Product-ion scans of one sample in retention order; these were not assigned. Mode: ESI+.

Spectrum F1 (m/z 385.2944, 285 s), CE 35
peakList:
- mz: 68.970
  i: 8
- mz: 165.046
  i: 10
- mz: 214.199
  i: 10
- mz: 385.294
  i: 100

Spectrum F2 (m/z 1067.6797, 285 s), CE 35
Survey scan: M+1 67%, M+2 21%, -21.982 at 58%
peakList:
- mz: 118.852
  i: 53
- mz: 118.856
  i: 64
- mz: 131.036
  i: 37
- mz: 173.999
  i: 45
- mz: 217.166
  i: 55
- mz: 245.014
  i: 51
- mz: 479.438
  i: 58
- mz: 624.202
  i: 58
- mz: 823.551
  i: 82
- mz: 854.417
  i: 61
- mz: 921.608
  i: 83
- mz: 922.613
  i: 100
- mz: 986.243
  i: 62

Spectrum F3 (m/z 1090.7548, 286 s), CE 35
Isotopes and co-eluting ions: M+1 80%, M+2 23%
peakList:
- mz: 120.081
  i: 36
- mz: 121.084
  i: 16
- mz: 194.940
  i: 16
- mz: 198.163
  i: 19
- mz: 209.117
  i: 27
- mz: 318.145
  i: 23
- mz: 383.006
  i: 21
- mz: 555.312
  i: 22
- mz: 565.284
  i: 29
- mz: 582.294
  i: 50
- mz: 583.297
  i: 100
- mz: 583.724
  i: 23
- mz: 584.299
  i: 92

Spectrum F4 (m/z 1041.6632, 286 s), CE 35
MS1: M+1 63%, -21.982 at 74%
peakList:
- mz: 352.164
  i: 2
- mz: 547.409
  i: 2
- mz: 604.274
  i: 2
- mz: 648.473
  i: 5
- mz: 694.478
  i: 2
- mz: 733.525
  i: 1
- mz: 745.357
  i: 1
- mz: 749.521
  i: 2
- mz: 751.499
  i: 1
- mz: 795.525
  i: 5
- mz: 848.589
  i: 4
- mz: 894.594
  i: 11
- mz: 997.639
  i: 2
- mz: 1041.662
  i: 100

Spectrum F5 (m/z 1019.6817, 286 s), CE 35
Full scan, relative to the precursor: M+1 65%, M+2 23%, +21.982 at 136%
peakList:
- mz: 120.081
  i: 21
- mz: 207.113
  i: 13
- mz: 300.135
  i: 6
- mz: 318.146
  i: 15
- mz: 336.172
  i: 6
- mz: 389.220
  i: 12
- mz: 399.204
  i: 7
- mz: 417.215
  i: 14
- mz: 536.289
  i: 5
- mz: 546.273
  i: 5
- mz: 554.299
  i: 6
- mz: 564.283
  i: 39
- mz: 582.293
  i: 100
- mz: 596.309
  i: 15

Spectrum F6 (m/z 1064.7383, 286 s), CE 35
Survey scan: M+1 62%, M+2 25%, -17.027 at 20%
peakList:
- mz: 120.081
  i: 18
- mz: 207.113
  i: 16
- mz: 318.146
  i: 10
- mz: 389.221
  i: 9
- mz: 399.203
  i: 6
- mz: 417.214
  i: 10
- mz: 418.217
  i: 7
- mz: 537.294
  i: 7
- mz: 564.282
  i: 21
- mz: 565.287
  i: 18
- mz: 582.293
  i: 87
- mz: 583.296
  i: 100
- mz: 596.309
  i: 18
- mz: 597.312
  i: 17

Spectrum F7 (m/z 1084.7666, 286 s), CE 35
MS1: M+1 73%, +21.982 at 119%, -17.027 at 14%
peakList:
- mz: 120.081
  i: 11
- mz: 183.113
  i: 10
- mz: 187.144
  i: 11
- mz: 201.124
  i: 8
- mz: 302.185
  i: 9
- mz: 396.385
  i: 9
- mz: 493.402
  i: 12
- mz: 578.489
  i: 14
- mz: 592.371
  i: 9
- mz: 606.485
  i: 11
- mz: 625.371
  i: 18
- mz: 643.383
  i: 100
- mz: 661.394
  i: 72
- mz: 1066.750
  i: 12

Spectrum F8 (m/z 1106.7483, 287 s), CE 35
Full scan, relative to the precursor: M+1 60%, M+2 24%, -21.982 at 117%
peakList:
- mz: 122.970
  i: 2
- mz: 122.975
  i: 2
- mz: 332.195
  i: 2
- mz: 600.472
  i: 6
- mz: 699.541
  i: 3
- mz: 784.592
  i: 4
- mz: 802.568
  i: 3
- mz: 838.467
  i: 2
- mz: 846.597
  i: 2
- mz: 869.648
  i: 2
- mz: 913.673
  i: 5
- mz: 959.678
  i: 11
- mz: 1088.740
  i: 2
- mz: 1106.747
  i: 100

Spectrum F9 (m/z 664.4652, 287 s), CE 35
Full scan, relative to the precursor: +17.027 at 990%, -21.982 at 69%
peakList:
- mz: 89.060
  i: 9
- mz: 105.855
  i: 3
- mz: 133.086
  i: 5
- mz: 165.091
  i: 3
- mz: 177.113
  i: 4
- mz: 189.838
  i: 3
- mz: 221.139
  i: 3
- mz: 227.201
  i: 4
- mz: 384.146
  i: 3
- mz: 440.210
  i: 3
- mz: 496.271
  i: 8
- mz: 608.394
  i: 4
- mz: 647.437
  i: 4
- mz: 664.469
  i: 100

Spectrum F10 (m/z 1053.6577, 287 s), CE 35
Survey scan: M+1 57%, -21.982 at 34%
peakList:
- mz: 425.816
  i: 3
- mz: 646.459
  i: 3
- mz: 676.445
  i: 2
- mz: 747.508
  i: 2
- mz: 793.509
  i: 4
- mz: 805.078
  i: 3
- mz: 823.515
  i: 4
- mz: 860.591
  i: 3
- mz: 869.521
  i: 5
- mz: 906.594
  i: 7
- mz: 925.462
  i: 3
- mz: 936.599
  i: 3
- mz: 982.607
  i: 4
- mz: 1053.655
  i: 100

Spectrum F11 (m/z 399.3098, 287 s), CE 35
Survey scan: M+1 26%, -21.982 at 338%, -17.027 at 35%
peakList:
- mz: 67.888
  i: 3
- mz: 76.917
  i: 3
- mz: 101.060
  i: 4
- mz: 129.055
  i: 3
- mz: 138.842
  i: 4
- mz: 147.064
  i: 3
- mz: 296.295
  i: 7
- mz: 399.309
  i: 100

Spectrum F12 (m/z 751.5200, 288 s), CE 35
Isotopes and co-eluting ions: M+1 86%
peakList:
- mz: 86.096
  i: 3
- mz: 99.990
  i: 1
- mz: 152.858
  i: 2
- mz: 245.187
  i: 3
- mz: 568.607
  i: 2
- mz: 590.055
  i: 2
- mz: 621.506
  i: 2
- mz: 636.087
  i: 2
- mz: 751.521
  i: 100

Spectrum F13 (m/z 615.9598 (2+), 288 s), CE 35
peakList:
- mz: 133.086
  i: 11
- mz: 173.456
  i: 30
- mz: 173.465
  i: 32
- mz: 177.112
  i: 7
- mz: 194.362
  i: 7
- mz: 383.332
  i: 13
- mz: 384.336
  i: 28
- mz: 413.522
  i: 7
- mz: 617.474
  i: 100
- mz: 617.601
  i: 15
- mz: 898.162
  i: 6
- mz: 975.078
  i: 7
- mz: 1019.533
  i: 7
- mz: 1171.238
  i: 7

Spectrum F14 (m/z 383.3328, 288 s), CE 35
peakList:
- mz: 81.070
  i: 47
- mz: 151.973
  i: 24
- mz: 204.857
  i: 24
- mz: 383.334
  i: 100

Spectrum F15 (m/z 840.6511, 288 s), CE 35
peakList:
- mz: 115.875
  i: 30
- mz: 128.051
  i: 33
- mz: 223.247
  i: 52
- mz: 227.202
  i: 100
- mz: 235.026
  i: 45
- mz: 243.801
  i: 49
- mz: 299.116
  i: 52
- mz: 403.834
  i: 59
- mz: 542.425
  i: 56
- mz: 830.576
  i: 56

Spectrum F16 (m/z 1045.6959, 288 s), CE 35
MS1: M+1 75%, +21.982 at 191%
peakList:
- mz: 120.081
  i: 25
- mz: 207.113
  i: 19
- mz: 235.108
  i: 8
- mz: 300.136
  i: 7
- mz: 318.145
  i: 24
- mz: 336.173
  i: 7
- mz: 389.220
  i: 11
- mz: 417.215
  i: 9
- mz: 564.283
  i: 36
- mz: 578.298
  i: 15
- mz: 582.293
  i: 100
- mz: 596.309
  i: 30
- mz: 919.873
  i: 6
- mz: 973.655
  i: 6

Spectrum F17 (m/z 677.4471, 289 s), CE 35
peakList:
- mz: 93.957
  i: 7
- mz: 114.044
  i: 7
- mz: 135.977
  i: 8
- mz: 160.882
  i: 7
- mz: 193.017
  i: 7
- mz: 326.784
  i: 7
- mz: 553.812
  i: 9
- mz: 592.767
  i: 8
- mz: 602.656
  i: 9
- mz: 677.444
  i: 100

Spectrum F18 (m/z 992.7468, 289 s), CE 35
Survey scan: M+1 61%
peakList:
- mz: 197.214
  i: 79
- mz: 197.788
  i: 74
- mz: 235.161
  i: 73
- mz: 250.890
  i: 74
- mz: 272.733
  i: 72
- mz: 340.265
  i: 80
- mz: 539.779
  i: 78
- mz: 568.184
  i: 80
- mz: 703.994
  i: 84
- mz: 715.255
  i: 100
- mz: 718.567
  i: 92
- mz: 767.683
  i: 81
- mz: 915.732
  i: 92
- mz: 956.472
  i: 85

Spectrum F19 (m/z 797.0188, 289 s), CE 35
peakList:
- mz: 155.061
  i: 10
- mz: 159.190
  i: 11
- mz: 209.957
  i: 12
- mz: 227.201
  i: 21
- mz: 315.189
  i: 14
- mz: 357.666
  i: 12
- mz: 441.111
  i: 13
- mz: 797.019
  i: 100

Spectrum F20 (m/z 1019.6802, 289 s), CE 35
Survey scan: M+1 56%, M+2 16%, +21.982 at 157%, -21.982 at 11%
peakList:
- mz: 120.081
  i: 22
- mz: 207.113
  i: 15
- mz: 217.098
  i: 7
- mz: 300.135
  i: 7
- mz: 318.146
  i: 24
- mz: 389.220
  i: 11
- mz: 417.215
  i: 9
- mz: 465.215
  i: 6
- mz: 518.280
  i: 5
- mz: 554.301
  i: 8
- mz: 564.285
  i: 22
- mz: 578.300
  i: 9
- mz: 582.294
  i: 100
- mz: 596.309
  i: 27

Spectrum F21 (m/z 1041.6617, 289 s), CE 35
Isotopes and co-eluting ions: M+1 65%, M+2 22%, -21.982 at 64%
peakList:
- mz: 358.139
  i: 2
- mz: 547.407
  i: 2
- mz: 634.455
  i: 2
- mz: 648.470
  i: 5
- mz: 735.504
  i: 1
- mz: 749.526
  i: 2
- mz: 781.505
  i: 2
- mz: 795.525
  i: 3
- mz: 843.498
  i: 2
- mz: 848.584
  i: 6
- mz: 894.590
  i: 11
- mz: 956.582
  i: 2
- mz: 997.630
  i: 3
- mz: 1041.655
  i: 100

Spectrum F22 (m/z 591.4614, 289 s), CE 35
peakList:
- mz: 89.060
  i: 25
- mz: 124.006
  i: 56
- mz: 197.148
  i: 25
- mz: 309.258
  i: 31
- mz: 334.242
  i: 88
- mz: 335.244
  i: 92
- mz: 349.360
  i: 24
- mz: 352.253
  i: 74
- mz: 353.257
  i: 100
- mz: 409.209
  i: 25
- mz: 444.386
  i: 30
- mz: 459.947
  i: 24
- mz: 466.160
  i: 26
- mz: 528.443
  i: 93

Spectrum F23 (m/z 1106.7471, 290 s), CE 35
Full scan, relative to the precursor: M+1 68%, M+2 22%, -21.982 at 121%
peakList:
- mz: 122.970
  i: 1
- mz: 122.975
  i: 2
- mz: 600.472
  i: 3
- mz: 699.540
  i: 2
- mz: 784.595
  i: 2
- mz: 800.589
  i: 3
- mz: 802.568
  i: 3
- mz: 846.596
  i: 4
- mz: 913.673
  i: 4
- mz: 941.665
  i: 1
- mz: 959.678
  i: 10
- mz: 1062.718
  i: 2
- mz: 1088.740
  i: 3
- mz: 1106.747
  i: 100

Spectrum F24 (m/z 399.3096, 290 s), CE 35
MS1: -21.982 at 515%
peakList:
- mz: 101.060
  i: 6
- mz: 147.155
  i: 4
- mz: 154.827
  i: 4
- mz: 296.296
  i: 5
- mz: 399.310
  i: 100

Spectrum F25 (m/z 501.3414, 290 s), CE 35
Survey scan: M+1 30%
peakList:
- mz: 92.086
  i: 5
- mz: 94.052
  i: 5
- mz: 134.136
  i: 5
- mz: 501.341
  i: 100

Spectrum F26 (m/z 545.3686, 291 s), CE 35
peakList:
- mz: 90.973
  i: 7
- mz: 138.178
  i: 9
- mz: 215.169
  i: 7
- mz: 253.005
  i: 9
- mz: 290.261
  i: 8
- mz: 342.967
  i: 8
- mz: 545.367
  i: 100

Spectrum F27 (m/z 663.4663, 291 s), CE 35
peakList:
- mz: 120.047
  i: 2
- mz: 133.087
  i: 2
- mz: 247.105
  i: 2
- mz: 327.080
  i: 4
- mz: 383.144
  i: 6
- mz: 385.357
  i: 2
- mz: 439.207
  i: 8
- mz: 495.269
  i: 13
- mz: 547.741
  i: 2
- mz: 551.329
  i: 5
- mz: 607.395
  i: 7
- mz: 637.309
  i: 2
- mz: 663.469
  i: 100

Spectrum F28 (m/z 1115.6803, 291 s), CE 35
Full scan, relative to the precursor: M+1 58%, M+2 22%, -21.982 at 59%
peakList:
- mz: 124.074
  i: 25
- mz: 179.153
  i: 24
- mz: 242.823
  i: 24
- mz: 581.758
  i: 26
- mz: 622.424
  i: 30
- mz: 667.087
  i: 25
- mz: 818.594
  i: 24
- mz: 869.533
  i: 27
- mz: 870.554
  i: 25
- mz: 923.606
  i: 38
- mz: 923.832
  i: 28
- mz: 969.613
  i: 100
- mz: 1072.642
  i: 29
- mz: 1099.580
  i: 26

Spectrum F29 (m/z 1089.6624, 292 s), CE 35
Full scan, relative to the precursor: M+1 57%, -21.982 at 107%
peakList:
- mz: 121.071
  i: 2
- mz: 121.077
  i: 2
- mz: 388.186
  i: 1
- mz: 400.164
  i: 3
- mz: 595.407
  i: 2
- mz: 604.274
  i: 2
- mz: 696.472
  i: 6
- mz: 742.475
  i: 2
- mz: 797.522
  i: 3
- mz: 799.501
  i: 2
- mz: 843.526
  i: 6
- mz: 896.587
  i: 4
- mz: 942.594
  i: 11
- mz: 1089.663
  i: 100

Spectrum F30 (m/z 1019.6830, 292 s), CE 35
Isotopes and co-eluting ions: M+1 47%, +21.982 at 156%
peakList:
- mz: 99.900
  i: 18
- mz: 117.988
  i: 20
- mz: 120.081
  i: 35
- mz: 134.990
  i: 24
- mz: 222.272
  i: 32
- mz: 313.319
  i: 29
- mz: 318.147
  i: 34
- mz: 458.906
  i: 36
- mz: 564.281
  i: 60
- mz: 582.293
  i: 100
- mz: 587.754
  i: 32
- mz: 596.309
  i: 81
- mz: 918.551
  i: 36

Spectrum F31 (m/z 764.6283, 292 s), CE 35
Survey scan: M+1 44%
peakList:
- mz: 86.097
  i: 66
- mz: 185.165
  i: 20
- mz: 213.161
  i: 21
- mz: 217.156
  i: 100
- mz: 231.171
  i: 13
- mz: 330.241
  i: 16
- mz: 475.428
  i: 59
- mz: 503.424
  i: 79
- mz: 507.417
  i: 10
- mz: 521.433
  i: 21
- mz: 574.494
  i: 15
- mz: 620.502
  i: 70
- mz: 691.578
  i: 22
- mz: 719.572
  i: 53

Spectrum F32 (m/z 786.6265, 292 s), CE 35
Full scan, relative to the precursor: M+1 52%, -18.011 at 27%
peakList:
- mz: 137.060
  i: 15
- mz: 165.091
  i: 57
- mz: 189.091
  i: 6
- mz: 199.112
  i: 7
- mz: 252.949
  i: 5
- mz: 257.999
  i: 5
- mz: 277.180
  i: 11
- mz: 429.374
  i: 13
- mz: 437.270
  i: 6
- mz: 617.395
  i: 6
- mz: 687.536
  i: 12
- mz: 705.547
  i: 100
- mz: 705.609
  i: 8
- mz: 723.562
  i: 9

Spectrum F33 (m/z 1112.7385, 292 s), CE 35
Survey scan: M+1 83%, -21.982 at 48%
peakList:
- mz: 120.081
  i: 26
- mz: 173.129
  i: 3
- mz: 207.113
  i: 7
- mz: 217.098
  i: 3
- mz: 273.922
  i: 3
- mz: 300.135
  i: 4
- mz: 318.145
  i: 9
- mz: 330.181
  i: 4
- mz: 389.221
  i: 10
- mz: 417.214
  i: 6
- mz: 518.278
  i: 3
- mz: 564.282
  i: 22
- mz: 582.293
  i: 100
- mz: 1067.678
  i: 4

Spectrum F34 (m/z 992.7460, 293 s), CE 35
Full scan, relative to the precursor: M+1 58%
peakList:
- mz: 108.082
  i: 52
- mz: 134.956
  i: 60
- mz: 135.995
  i: 49
- mz: 212.898
  i: 74
- mz: 289.800
  i: 73
- mz: 394.911
  i: 89
- mz: 457.511
  i: 92
- mz: 460.020
  i: 81
- mz: 730.820
  i: 89
- mz: 779.190
  i: 93
- mz: 801.231
  i: 93
- mz: 960.653
  i: 100

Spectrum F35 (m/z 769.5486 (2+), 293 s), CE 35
peakList:
- mz: 133.086
  i: 79
- mz: 173.454
  i: 22
- mz: 173.463
  i: 100
- mz: 177.112
  i: 58
- mz: 199.126
  i: 16
- mz: 221.139
  i: 20
- mz: 265.164
  i: 14
- mz: 326.723
  i: 14
- mz: 344.873
  i: 16
- mz: 385.370
  i: 18
- mz: 554.480
  i: 16
- mz: 630.060
  i: 13
- mz: 762.057
  i: 17
- mz: 1301.921
  i: 18

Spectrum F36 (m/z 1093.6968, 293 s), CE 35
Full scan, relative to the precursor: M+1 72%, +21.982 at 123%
peakList:
- mz: 120.081
  i: 60
- mz: 154.055
  i: 10
- mz: 181.955
  i: 10
- mz: 206.094
  i: 10
- mz: 207.113
  i: 22
- mz: 209.790
  i: 11
- mz: 219.135
  i: 9
- mz: 253.872
  i: 10
- mz: 475.986
  i: 11
- mz: 564.282
  i: 26
- mz: 582.293
  i: 100
- mz: 596.309
  i: 33
- mz: 632.802
  i: 12
- mz: 1093.687
  i: 40

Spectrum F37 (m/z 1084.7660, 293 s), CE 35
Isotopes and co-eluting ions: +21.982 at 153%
peakList:
- mz: 183.113
  i: 34
- mz: 316.302
  i: 36
- mz: 582.294
  i: 79
- mz: 583.294
  i: 50
- mz: 611.681
  i: 39
- mz: 615.192
  i: 34
- mz: 640.786
  i: 37
- mz: 643.382
  i: 63
- mz: 644.383
  i: 100
- mz: 661.393
  i: 57
- mz: 662.395
  i: 87
- mz: 905.606
  i: 39
- mz: 915.539
  i: 35
- mz: 916.120
  i: 36

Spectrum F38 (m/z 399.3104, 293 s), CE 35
peakList:
- mz: 67.016
  i: 6
- mz: 94.899
  i: 6
- mz: 101.060
  i: 9
- mz: 129.055
  i: 9
- mz: 170.012
  i: 8
- mz: 171.830
  i: 7
- mz: 214.154
  i: 7
- mz: 269.156
  i: 7
- mz: 296.296
  i: 12
- mz: 399.310
  i: 100

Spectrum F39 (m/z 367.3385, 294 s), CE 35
peakList:
- mz: 61.966
  i: 91
- mz: 63.037
  i: 85
- mz: 188.801
  i: 100
- mz: 189.888
  i: 86

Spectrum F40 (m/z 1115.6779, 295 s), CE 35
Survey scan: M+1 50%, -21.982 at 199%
peakList:
- mz: 134.988
  i: 3
- mz: 336.911
  i: 4
- mz: 442.882
  i: 4
- mz: 559.488
  i: 4
- mz: 564.841
  i: 3
- mz: 968.610
  i: 16
- mz: 1115.678
  i: 100

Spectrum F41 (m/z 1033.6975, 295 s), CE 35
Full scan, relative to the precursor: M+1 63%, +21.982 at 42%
peakList:
- mz: 120.081
  i: 18
- mz: 188.144
  i: 5
- mz: 207.113
  i: 17
- mz: 218.753
  i: 5
- mz: 318.146
  i: 12
- mz: 341.148
  i: 5
- mz: 403.234
  i: 9
- mz: 410.401
  i: 6
- mz: 413.346
  i: 5
- mz: 431.233
  i: 7
- mz: 486.412
  i: 5
- mz: 578.299
  i: 43
- mz: 596.309
  i: 100
- mz: 668.307
  i: 6

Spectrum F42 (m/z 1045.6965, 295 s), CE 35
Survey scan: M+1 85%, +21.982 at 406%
peakList:
- mz: 120.081
  i: 20
- mz: 207.113
  i: 29
- mz: 300.136
  i: 19
- mz: 318.144
  i: 28
- mz: 336.155
  i: 15
- mz: 483.224
  i: 17
- mz: 564.282
  i: 65
- mz: 582.294
  i: 100
- mz: 585.059
  i: 18
- mz: 680.102
  i: 16
- mz: 686.066
  i: 15
- mz: 696.474
  i: 21
- mz: 939.798
  i: 16
- mz: 1017.686
  i: 17

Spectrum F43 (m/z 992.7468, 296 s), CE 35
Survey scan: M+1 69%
peakList:
- mz: 186.989
  i: 69
- mz: 186.999
  i: 79
- mz: 256.242
  i: 94
- mz: 310.146
  i: 90
- mz: 341.090
  i: 88
- mz: 432.202
  i: 95
- mz: 542.325
  i: 81
- mz: 582.829
  i: 89
- mz: 894.454
  i: 100

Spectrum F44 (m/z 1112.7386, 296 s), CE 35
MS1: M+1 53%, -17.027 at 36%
peakList:
- mz: 112.909
  i: 4
- mz: 120.081
  i: 33
- mz: 177.931
  i: 7
- mz: 318.145
  i: 20
- mz: 332.343
  i: 8
- mz: 458.400
  i: 8
- mz: 512.428
  i: 8
- mz: 564.283
  i: 30
- mz: 582.294
  i: 100
- mz: 918.611
  i: 8

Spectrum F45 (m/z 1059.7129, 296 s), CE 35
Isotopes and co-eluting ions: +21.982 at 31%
peakList:
- mz: 120.081
  i: 20
- mz: 187.145
  i: 7
- mz: 207.113
  i: 21
- mz: 300.136
  i: 6
- mz: 318.146
  i: 17
- mz: 403.235
  i: 8
- mz: 431.230
  i: 14
- mz: 447.204
  i: 8
- mz: 465.212
  i: 7
- mz: 550.302
  i: 10
- mz: 568.314
  i: 8
- mz: 578.299
  i: 39
- mz: 596.309
  i: 100
- mz: 1059.703
  i: 7

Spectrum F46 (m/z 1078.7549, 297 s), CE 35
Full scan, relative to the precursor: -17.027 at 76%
peakList:
- mz: 120.081
  i: 13
- mz: 187.145
  i: 5
- mz: 207.113
  i: 13
- mz: 318.145
  i: 10
- mz: 336.172
  i: 4
- mz: 399.995
  i: 4
- mz: 403.236
  i: 8
- mz: 414.173
  i: 4
- mz: 447.204
  i: 8
- mz: 536.535
  i: 4
- mz: 578.298
  i: 26
- mz: 596.309
  i: 100
- mz: 645.062
  i: 4
- mz: 725.796
  i: 4

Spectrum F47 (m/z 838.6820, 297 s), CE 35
peakList:
- mz: 92.929
  i: 48
- mz: 115.073
  i: 56
- mz: 141.870
  i: 67
- mz: 223.085
  i: 79
- mz: 363.327
  i: 82
- mz: 368.022
  i: 96
- mz: 369.321
  i: 91
- mz: 375.082
  i: 97
- mz: 408.967
  i: 83
- mz: 548.759
  i: 99
- mz: 807.151
  i: 98
- mz: 820.820
  i: 100

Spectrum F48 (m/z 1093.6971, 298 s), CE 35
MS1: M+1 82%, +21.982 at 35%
peakList:
- mz: 107.993
  i: 11
- mz: 109.096
  i: 10
- mz: 120.081
  i: 58
- mz: 168.956
  i: 15
- mz: 207.113
  i: 20
- mz: 238.998
  i: 16
- mz: 264.806
  i: 18
- mz: 358.208
  i: 17
- mz: 399.203
  i: 20
- mz: 564.284
  i: 56
- mz: 582.293
  i: 100

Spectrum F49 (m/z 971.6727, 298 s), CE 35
peakList:
- mz: 114.911
  i: 56
- mz: 124.127
  i: 61
- mz: 133.179
  i: 66
- mz: 141.015
  i: 65
- mz: 181.891
  i: 76
- mz: 206.907
  i: 79
- mz: 348.851
  i: 100
- mz: 557.009
  i: 100
- mz: 661.025
  i: 88

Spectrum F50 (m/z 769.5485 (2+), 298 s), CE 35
peakList:
- mz: 133.086
  i: 71
- mz: 173.458
  i: 100
- mz: 173.467
  i: 16
- mz: 177.112
  i: 40
- mz: 221.139
  i: 30
- mz: 341.343
  i: 9
- mz: 353.218
  i: 8
- mz: 371.229
  i: 8
- mz: 385.368
  i: 9
- mz: 761.038
  i: 12
- mz: 761.536
  i: 9
- mz: 769.550
  i: 20
- mz: 1048.647
  i: 8
- mz: 1169.847
  i: 10

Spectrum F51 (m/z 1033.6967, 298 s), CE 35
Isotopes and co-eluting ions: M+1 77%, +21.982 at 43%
peakList:
- mz: 120.081
  i: 22
- mz: 187.144
  i: 6
- mz: 188.144
  i: 7
- mz: 207.113
  i: 21
- mz: 235.108
  i: 6
- mz: 318.146
  i: 19
- mz: 336.156
  i: 8
- mz: 403.235
  i: 14
- mz: 431.230
  i: 13
- mz: 550.304
  i: 10
- mz: 568.316
  i: 6
- mz: 578.299
  i: 40
- mz: 582.294
  i: 12
- mz: 596.309
  i: 100

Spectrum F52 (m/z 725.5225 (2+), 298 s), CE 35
peakList:
- mz: 133.086
  i: 100
- mz: 147.354
  i: 26
- mz: 147.363
  i: 40
- mz: 147.373
  i: 18
- mz: 173.457
  i: 77
- mz: 173.466
  i: 25
- mz: 177.112
  i: 49
- mz: 180.727
  i: 14
- mz: 183.687
  i: 16
- mz: 234.232
  i: 14
- mz: 338.734
  i: 14
- mz: 508.382
  i: 16
- mz: 930.211
  i: 15
- mz: 1390.885
  i: 17

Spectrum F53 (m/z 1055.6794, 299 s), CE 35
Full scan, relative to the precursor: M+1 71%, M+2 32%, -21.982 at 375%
peakList:
- mz: 209.050
  i: 2
- mz: 453.211
  i: 2
- mz: 471.227
  i: 1
- mz: 547.410
  i: 2
- mz: 648.473
  i: 5
- mz: 694.477
  i: 2
- mz: 731.146
  i: 2
- mz: 733.530
  i: 2
- mz: 749.522
  i: 3
- mz: 751.496
  i: 2
- mz: 795.525
  i: 6
- mz: 862.601
  i: 4
- mz: 908.610
  i: 12
- mz: 1055.678
  i: 100

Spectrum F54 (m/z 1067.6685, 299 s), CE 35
peakList:
- mz: 120.081
  i: 9
- mz: 290.869
  i: 3
- mz: 404.095
  i: 3
- mz: 425.802
  i: 3
- mz: 486.061
  i: 3
- mz: 564.284
  i: 4
- mz: 582.293
  i: 14
- mz: 690.461
  i: 3
- mz: 736.467
  i: 3
- mz: 837.533
  i: 5
- mz: 883.535
  i: 7
- mz: 950.616
  i: 3
- mz: 996.618
  i: 10
- mz: 1067.660
  i: 100

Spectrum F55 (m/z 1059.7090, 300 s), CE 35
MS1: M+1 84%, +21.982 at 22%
peakList:
- mz: 120.081
  i: 19
- mz: 187.144
  i: 5
- mz: 207.113
  i: 13
- mz: 300.135
  i: 5
- mz: 318.146
  i: 11
- mz: 403.235
  i: 13
- mz: 431.230
  i: 13
- mz: 436.418
  i: 5
- mz: 447.203
  i: 7
- mz: 550.302
  i: 10
- mz: 578.298
  i: 36
- mz: 582.293
  i: 6
- mz: 596.309
  i: 100
- mz: 1059.711
  i: 12

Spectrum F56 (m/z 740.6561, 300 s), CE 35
peakList:
- mz: 89.060
  i: 66
- mz: 92.902
  i: 46
- mz: 93.003
  i: 43
- mz: 95.085
  i: 51
- mz: 99.037
  i: 50
- mz: 104.886
  i: 46
- mz: 133.086
  i: 61
- mz: 146.050
  i: 60
- mz: 163.194
  i: 60
- mz: 165.075
  i: 63
- mz: 170.871
  i: 70
- mz: 375.460
  i: 100
- mz: 394.218
  i: 86
- mz: 410.745
  i: 92

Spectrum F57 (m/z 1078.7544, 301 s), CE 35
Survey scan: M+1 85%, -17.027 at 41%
peakList:
- mz: 120.081
  i: 20
- mz: 207.113
  i: 17
- mz: 221.932
  i: 7
- mz: 318.145
  i: 22
- mz: 399.070
  i: 7
- mz: 403.235
  i: 6
- mz: 405.037
  i: 6
- mz: 417.214
  i: 11
- mz: 564.283
  i: 10
- mz: 578.298
  i: 22
- mz: 582.293
  i: 68
- mz: 596.309
  i: 100
- mz: 739.423
  i: 6
- mz: 794.395
  i: 8

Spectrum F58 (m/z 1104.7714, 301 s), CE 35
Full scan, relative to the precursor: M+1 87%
peakList:
- mz: 120.081
  i: 10
- mz: 207.114
  i: 8
- mz: 281.315
  i: 8
- mz: 318.145
  i: 12
- mz: 356.129
  i: 9
- mz: 403.235
  i: 13
- mz: 428.283
  i: 8
- mz: 446.857
  i: 8
- mz: 465.212
  i: 9
- mz: 479.275
  i: 8
- mz: 578.299
  i: 20
- mz: 582.292
  i: 12
- mz: 596.309
  i: 100
- mz: 893.562
  i: 10

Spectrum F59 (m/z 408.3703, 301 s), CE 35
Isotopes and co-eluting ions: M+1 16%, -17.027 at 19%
peakList:
- mz: 89.060
  i: 85
- mz: 103.040
  i: 55
- mz: 124.830
  i: 46
- mz: 133.086
  i: 55
- mz: 163.097
  i: 47
- mz: 195.123
  i: 100
- mz: 223.104
  i: 50
- mz: 278.312
  i: 49
- mz: 300.328
  i: 48
- mz: 338.809
  i: 49
- mz: 347.750
  i: 57

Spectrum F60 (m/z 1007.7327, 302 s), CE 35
peakList:
- mz: 238.065
  i: 50
- mz: 412.210
  i: 55
- mz: 447.504
  i: 67
- mz: 542.293
  i: 100
- mz: 543.301
  i: 63
- mz: 594.923
  i: 65
- mz: 1007.723
  i: 79

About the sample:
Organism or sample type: Homo sapiens
Instrument: Obitrap ID-X Tribrid
Study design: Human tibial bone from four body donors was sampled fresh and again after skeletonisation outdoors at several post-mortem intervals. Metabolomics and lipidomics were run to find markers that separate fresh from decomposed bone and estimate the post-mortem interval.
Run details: clinical group: deceased body donor; method: reversed-phase C18, positive ESI, lipidomics; time: 219 days post-mortem; material: tibial bone; decomposition stage: Skeletonised
Study: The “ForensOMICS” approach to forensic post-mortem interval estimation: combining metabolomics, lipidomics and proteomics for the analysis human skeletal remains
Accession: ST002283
